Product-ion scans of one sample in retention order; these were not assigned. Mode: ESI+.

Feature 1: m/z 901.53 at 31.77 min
<peaks>
901.49 = 100
615.78 = 11
673.51 = 10
644.68 = 6
610.48 = 3
656.27 = 2
642.46 = 2
463.13 = 2
862.77 = 2
320.65 = 2
341.17 = 2
573.06 = 2
588.39 = 2
883.62 = 1
</peaks>

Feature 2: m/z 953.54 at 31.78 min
<peaks>
657.54 = 100
655.50 = 60
671.74 = 44
885.46 = 43
886.25 = 30
895.73 = 26
613.54 = 26
669.36 = 26
953.34 = 20
697.40 = 20
654.43 = 20
811.75 = 20
893.66 = 17
781.56 = 16
</peaks>

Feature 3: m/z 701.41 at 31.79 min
<peaks>
701.45 = 100
683.50 = 22
588.30 = 13
518.67 = 9
684.01 = 7
423.54 = 7
371.31 = 6
419.35 = 5
372.00 = 5
460.88 = 5
478.49 = 4
515.15 = 4
493.53 = 4
653.97 = 4
</peaks>

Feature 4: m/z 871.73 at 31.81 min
<peaks>
871.60 = 100
872.13 = 18
614.35 = 8
615.52 = 3
854.55 = 3
319.28 = 2
613.46 = 2
735.71 = 2
321.19 = 1
320.06 = 1
684.53 = 1
559.34 = 1
853.64 = 1
551.26 = 1
</peaks>

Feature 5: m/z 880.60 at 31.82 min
<peaks>
625.57 = 100
613.42 = 88
836.13 = 26
814.74 = 25
540.39 = 22
525.45 = 21
736.58 = 21
564.48 = 19
698.15 = 19
724.69 = 17
824.50 = 16
313.87 = 15
600.86 = 14
608.20 = 13
</peaks>

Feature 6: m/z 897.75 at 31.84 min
<peaks>
642.53 = 100
616.61 = 52
641.42 = 50
614.63 = 47
321.20 = 25
319.43 = 21
320.28 = 18
600.43 = 10
762.87 = 10
728.54 = 7
643.52 = 7
322.41 = 7
613.59 = 6
601.39 = 6
</peaks>

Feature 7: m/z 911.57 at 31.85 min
<peaks>
657.30 = 100
658.31 = 15
655.63 = 9
615.44 = 7
613.50 = 7
749.37 = 6
495.41 = 4
496.30 = 2
614.68 = 2
347.04 = 1
629.47 = 1
875.68 = 1
</peaks>

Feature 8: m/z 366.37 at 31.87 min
<peaks>
284.31 = 100
285.27 = 22
366.31 = 11
</peaks>

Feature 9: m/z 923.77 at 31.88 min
<peaks>
642.51 = 100
640.56 = 42
319.23 = 25
641.44 = 21
865.49 = 13
667.66 = 11
628.61 = 11
639.27 = 9
320.27 = 9
858.05 = 9
639.77 = 8
579.70 = 7
654.69 = 7
623.24 = 7
</peaks>

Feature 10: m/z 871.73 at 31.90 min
<peaks>
615.63 = 100
321.24 = 39
615.09 = 18
573.58 = 10
319.25 = 10
674.40 = 7
836.65 = 7
616.71 = 5
614.33 = 4
746.35 = 4
575.67 = 4
524.29 = 3
587.57 = 3
787.98 = 3
</peaks>

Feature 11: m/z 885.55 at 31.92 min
<peaks>
657.39 = 100
631.27 = 38
723.44 = 9
495.25 = 6
658.34 = 4
469.30 = 2
632.29 = 2
347.17 = 1
405.18 = 1
</peaks>

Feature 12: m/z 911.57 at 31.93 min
<peaks>
911.60 = 100
657.29 = 44
749.57 = 3
495.28 = 2
614.61 = 2
654.26 = 2
613.45 = 2
606.45 = 1
626.72 = 1
628.37 = 1
</peaks>

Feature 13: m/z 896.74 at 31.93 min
<peaks>
896.64 = 100
639.45 = 30
613.52 = 16
319.25 = 9
776.57 = 2
599.43 = 1
864.07 = 1
359.37 = 1
622.60 = 1
867.91 = 1
580.85 = 1
666.40 = 1
838.23 = 1
778.64 = 1
</peaks>

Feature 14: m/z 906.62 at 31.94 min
<peaks>
906.48 = 100
605.63 = 33
846.58 = 29
606.61 = 17
566.67 = 14
845.32 = 14
702.56 = 10
770.59 = 9
623.47 = 8
726.55 = 7
604.58 = 7
281.07 = 5
609.31 = 5
536.41 = 5
</peaks>

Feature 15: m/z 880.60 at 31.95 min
<peaks>
880.70 = 100
606.63 = 27
843.82 = 23
820.69 = 20
605.65 = 18
762.13 = 17
412.10 = 17
680.20 = 16
285.55 = 13
578.68 = 13
539.17 = 12
498.60 = 11
811.80 = 9
835.92 = 8
</peaks>

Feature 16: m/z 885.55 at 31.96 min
<peaks>
658.34 = 100
657.35 = 42
632.31 = 33
631.36 = 20
724.48 = 12
496.24 = 2
659.37 = 2
469.22 = 2
470.14 = 2
495.35 = 2
723.62 = 2
405.16 = 1
750.29 = 1
</peaks>

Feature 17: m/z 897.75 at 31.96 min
<peaks>
641.58 = 100
615.60 = 50
613.60 = 36
642.54 = 20
321.20 = 19
319.25 = 18
640.95 = 10
762.76 = 9
614.59 = 8
640.23 = 6
599.26 = 6
888.87 = 5
601.53 = 4
616.38 = 4
</peaks>

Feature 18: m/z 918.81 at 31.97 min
<peaks>
918.71 = 100
798.41 = 10
719.71 = 8
901.34 = 7
800.24 = 6
590.26 = 6
661.23 = 5
880.01 = 5
850.63 = 5
782.83 = 5
900.56 = 4
648.75 = 4
858.74 = 3
712.46 = 2
</peaks>

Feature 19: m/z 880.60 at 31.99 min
<peaks>
821.47 = 100
880.40 = 98
823.58 = 78
521.36 = 64
812.68 = 50
589.24 = 46
579.75 = 45
835.75 = 41
761.56 = 39
667.72 = 38
607.16 = 35
575.47 = 32
854.59 = 30
745.03 = 30
</peaks>

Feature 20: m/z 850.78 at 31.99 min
<peaks>
850.42 = 100
577.49 = 37
790.55 = 7
551.11 = 6
789.26 = 2
803.67 = 2
804.47 = 2
341.21 = 1
722.71 = 1
833.41 = 1
754.39 = 1
606.88 = 1
752.01 = 1
632.25 = 1
</peaks>

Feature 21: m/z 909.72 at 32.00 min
<peaks>
909.60 = 100
886.28 = 6
613.54 = 4
653.59 = 3
849.42 = 2
851.39 = 2
793.46 = 2
635.26 = 1
403.58 = 1
591.70 = 1
819.25 = 1
607.61 = 1
752.43 = 1
870.06 = 1
</peaks>

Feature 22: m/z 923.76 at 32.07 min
<peaks>
923.97 = 100
621.53 = 16
639.71 = 13
593.67 = 1
</peaks>

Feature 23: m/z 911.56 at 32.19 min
<peaks>
657.48 = 100
658.65 = 15
658.14 = 8
897.25 = 5
406.19 = 4
683.33 = 1
749.75 = 1
</peaks>

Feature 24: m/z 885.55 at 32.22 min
<peaks>
885.46 = 100
657.24 = 15
631.57 = 5
630.97 = 1
</peaks>

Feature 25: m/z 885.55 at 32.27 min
<peaks>
657.32 = 100
631.47 = 42
723.50 = 25
495.37 = 19
589.66 = 7
603.62 = 4
658.61 = 2
724.27 = 2
630.96 = 1
</peaks>

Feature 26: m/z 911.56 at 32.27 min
<peaks>
657.37 = 100
911.75 = 92
634.20 = 3
626.42 = 1
</peaks>

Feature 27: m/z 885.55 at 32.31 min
<peaks>
658.32 = 100
632.33 = 45
657.37 = 9
496.24 = 7
633.39 = 6
724.66 = 5
723.45 = 2
</peaks>

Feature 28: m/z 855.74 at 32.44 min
<peaks>
600.74 = 100
599.35 = 30
295.34 = 23
</peaks>

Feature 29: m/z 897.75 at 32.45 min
<peaks>
897.73 = 100
614.51 = 20
</peaks>

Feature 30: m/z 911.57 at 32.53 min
<peaks>
657.43 = 100
658.45 = 56
495.31 = 12
865.44 = 8
656.86 = 3
</peaks>

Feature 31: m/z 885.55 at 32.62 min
<peaks>
657.32 = 100
631.29 = 52
658.25 = 13
495.36 = 7
645.29 = 4
469.03 = 3
723.45 = 2
405.55 = 2
</peaks>

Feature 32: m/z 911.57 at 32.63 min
<peaks>
911.62 = 100
657.31 = 58
749.58 = 8
628.42 = 4
495.83 = 3
654.67 = 2
</peaks>

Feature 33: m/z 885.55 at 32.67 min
<peaks>
658.57 = 100
657.36 = 71
724.66 = 23
632.39 = 21
631.23 = 15
825.64 = 12
659.62 = 8
496.61 = 5
</peaks>

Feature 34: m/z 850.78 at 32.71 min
<peaks>
850.63 = 100
832.24 = 30
841.17 = 28
551.71 = 15
313.28 = 8
833.71 = 6
</peaks>

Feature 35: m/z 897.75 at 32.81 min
<peaks>
897.55 = 100
898.06 = 28
835.94 = 9
614.28 = 5
</peaks>

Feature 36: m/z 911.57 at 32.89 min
<peaks>
657.45 = 100
658.36 = 67
655.51 = 21
613.22 = 11
615.84 = 10
749.47 = 10
613.74 = 5
868.28 = 3
605.45 = 3
</peaks>

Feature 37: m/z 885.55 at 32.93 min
<peaks>
885.46 = 100
657.36 = 27
631.13 = 5
723.67 = 3
605.84 = 2
469.19 = 1
875.96 = 1
</peaks>

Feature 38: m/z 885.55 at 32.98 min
<peaks>
657.35 = 100
631.30 = 40
632.40 = 8
347.28 = 7
658.05 = 4
</peaks>

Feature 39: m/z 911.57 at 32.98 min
<peaks>
911.62 = 100
657.20 = 26
808.46 = 11
628.28 = 5
606.80 = 3
346.95 = 1
</peaks>

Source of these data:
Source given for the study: sea water
Mass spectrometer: TSQ Vantage (Thermo Scientific)
Material: surface seawater
Method: reverse phase LC, TSQ Vantage SRM, ESI
Setting: coastal bay, surface water
Title: MetaboLights MTBLS293 - GNPS Metabolites from surface seawater collected in Narragansett Bay
Repository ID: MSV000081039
